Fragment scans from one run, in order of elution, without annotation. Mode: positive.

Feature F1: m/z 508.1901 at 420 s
70.069 4, 84.046 5, 112.051 4, 130.054 4, 145.061 4, 156.070 33, 173.096 88, 179.054 10, 183.158 5, 184.076 27, 201.092 4, 211.148 4, 226.090 4, 232.088 4, 233.068 12, 235.076 4, 264.050 100, 280.106 4, 290.091 5, 304.101 4, 308.101 7, 343.120 4, 344.115 5, 346.052 4, 360.068 34, 361.136 15, 378.086 10, 379.142 7, 402.744 4, 416.118 4, 433.163 7, 489.129 7, 489.281 4, 491.164 4

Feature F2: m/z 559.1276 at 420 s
136.064 63, 173.100 5, 180.092 51, 314.137 2, 348.081 100, 361.120 2, 379.164 2, 559.127 2

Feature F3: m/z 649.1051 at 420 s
53.027 6, 97.033 99, 104.923 6, 112.052 6, 136.066 28, 149.872 6, 180.096 22, 195.019 6, 213.024 28, 222.919 6, 226.079 6, 227.074 28, 235.132 6, 246.127 6, 250.105 6, 267.829 6, 324.078 11, 325.051 68, 345.151 6, 347.012 6, 348.087 100, 426.993 11, 445.001 11, 445.309 11, 446.030 6, 448.202 5, 450.201 5, 459.014 6, 505.305 6, 509.750 6, 510.311 6, 522.604 6, 587.474 6, 589.059 11, 608.028 6, 630.179 6

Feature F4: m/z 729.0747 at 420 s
97.031 47, 176.962 3, 193.034 3, 195.005 6, 209.058 3, 213.024 8, 226.058 3, 227.078 3, 274.983 8, 292.990 11, 307.041 14, 325.061 38, 327.104 3, 362.026 3, 387.017 3, 405.029 100, 413.896 3, 416.175 3, 425.997 3, 427.007 3, 445.535 3, 501.052 6, 557.018 3, 564.082 3, 566.997 3, 567.278 3, 631.093 3, 641.288 3, 648.801 3, 649.274 3, 651.833 3, 658.333 3, 685.187 6, 691.426 3, 711.390 3, 720.358 3

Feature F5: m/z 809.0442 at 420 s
63.929 10, 97.029 42, 136.060 10, 177.036 10, 209.981 10, 227.074 10, 274.988 21, 277.349 10, 283.028 10, 292.982 21, 294.341 10, 301.147 10, 307.041 21, 311.865 10, 381.227 10, 405.032 100, 413.327 10, 484.991 21, 501.046 10, 524.318 21, 542.091 10, 555.391 9, 555.908 9, 559.459 9, 560.643 9, 562.261 9, 565.729 9, 646.823 10, 658.282 10, 709.787 10, 711.087 10, 711.379 10, 728.874 10, 729.071 10, 729.348 21, 809.053 42

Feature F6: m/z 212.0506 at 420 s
42.039 3, 43.032 14, 43.923 3, 44.051 98, 45.038 3, 59.054 3, 69.051 3, 72.050 3, 79.990 3, 80.975 6, 86.076 9, 87.059 19, 90.057 68, 93.071 3, 97.080 3, 98.002 6, 104.988 9, 105.977 3, 111.040 3, 114.070 98, 115.055 6, 119.063 3, 122.996 70, 123.985 100, 126.094 3, 132.081 6, 133.065 2, 138.037 2, 139.923 2, 140.965 2, 143.983 2, 146.014 2, 146.813 2, 149.109 2, 168.124 3, 195.030 9

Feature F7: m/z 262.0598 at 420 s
44.048 2, 60.086 2, 70.065 8, 71.074 8, 84.045 5, 86.098 42, 87.054 8, 88.044 2, 89.047 2, 90.059 5, 97.029 2, 101.022 2, 104.112 2, 114.070 2, 116.023 2, 123.004 10, 123.985 8, 130.052 5, 134.083 2, 139.088 5, 142.042 10, 146.070 2, 147.089 2, 158.957 8, 166.076 5, 166.963 5, 176.964 2, 180.077 2, 182.049 2, 184.973 100, 191.076 2, 202.136 5, 202.982 16, 204.049 2, 244.053 8, 262.060 5

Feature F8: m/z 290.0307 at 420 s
42.037 20, 44.048 40, 70.067 80, 80.049 20, 84.081 40, 85.043 20, 86.098 60, 90.057 40, 99.059 20, 114.067 100, 115.090 20, 116.022 20, 122.085 20, 122.993 20, 124.082 20, 125.068 20, 126.064 20, 127.052 20, 130.063 20, 136.042 20, 140.062 20, 141.050 40, 142.015 20, 150.026 20, 152.077 20, 154.120 20, 156.068 20, 157.956 20, 175.119 40, 182.968 60, 183.950 60, 184.971 60, 187.034 40, 198.047 40, 201.964 40, 215.058 60

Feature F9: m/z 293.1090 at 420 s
42.036 2, 56.053 2, 60.044 3, 74.062 5, 84.082 2, 86.063 13, 88.040 14, 102.061 3, 104.080 3, 114.056 16, 132.068 100, 136.933 2, 160.063 50

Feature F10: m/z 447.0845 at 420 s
97.029 2, 112.054 100, 220.045 3, 324.071 4

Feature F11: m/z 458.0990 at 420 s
70.067 9, 71.073 4, 74.026 9, 84.088 4, 88.042 17, 97.031 40, 102.055 4, 112.055 100, 115.085 4, 116.040 17, 124.021 4, 134.047 38, 136.066 9, 175.121 4, 180.088 9, 185.096 4, 202.916 4, 208.065 4, 209.123 4, 212.051 21, 213.012 4, 214.090 4, 220.961 4, 227.103 9, 235.272 4, 247.105 21, 248.116 4, 283.129 4, 312.160 4, 314.912 4, 315.162 4, 324.081 9, 325.040 4, 342.181 9, 343.224 17, 414.262 13

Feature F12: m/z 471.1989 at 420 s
84.049 40, 97.032 40, 102.058 40, 116.072 80, 123.062 40, 127.041 40, 130.054 80, 131.059 40, 134.046 40, 145.064 40, 147.085 80, 170.070 20, 171.037 20, 172.066 40, 174.102 20, 179.052 40, 180.037 20, 181.106 40, 186.036 20, 188.081 20, 189.096 40, 208.063 60, 209.072 60, 225.106 100, 227.114 60, 238.081 60, 239.081 40, 245.121 40, 255.097 40, 256.093 60, 270.067 40, 273.117 80, 274.105 40, 291.123 40, 387.133 60, 435.177 60

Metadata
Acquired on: ABI Sciex 6600 TripleTOF
Preparation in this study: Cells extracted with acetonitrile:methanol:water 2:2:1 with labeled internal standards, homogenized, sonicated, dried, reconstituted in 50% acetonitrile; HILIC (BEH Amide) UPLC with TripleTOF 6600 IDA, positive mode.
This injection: run type: pooled QC; sample source: MCF-7 cell; treatment: quality control; chromatography: Reversed phase; ACQUITY UPLC BEH Amide (100 x 2.1mm,1.7um); material: Breast cancer cells
Study: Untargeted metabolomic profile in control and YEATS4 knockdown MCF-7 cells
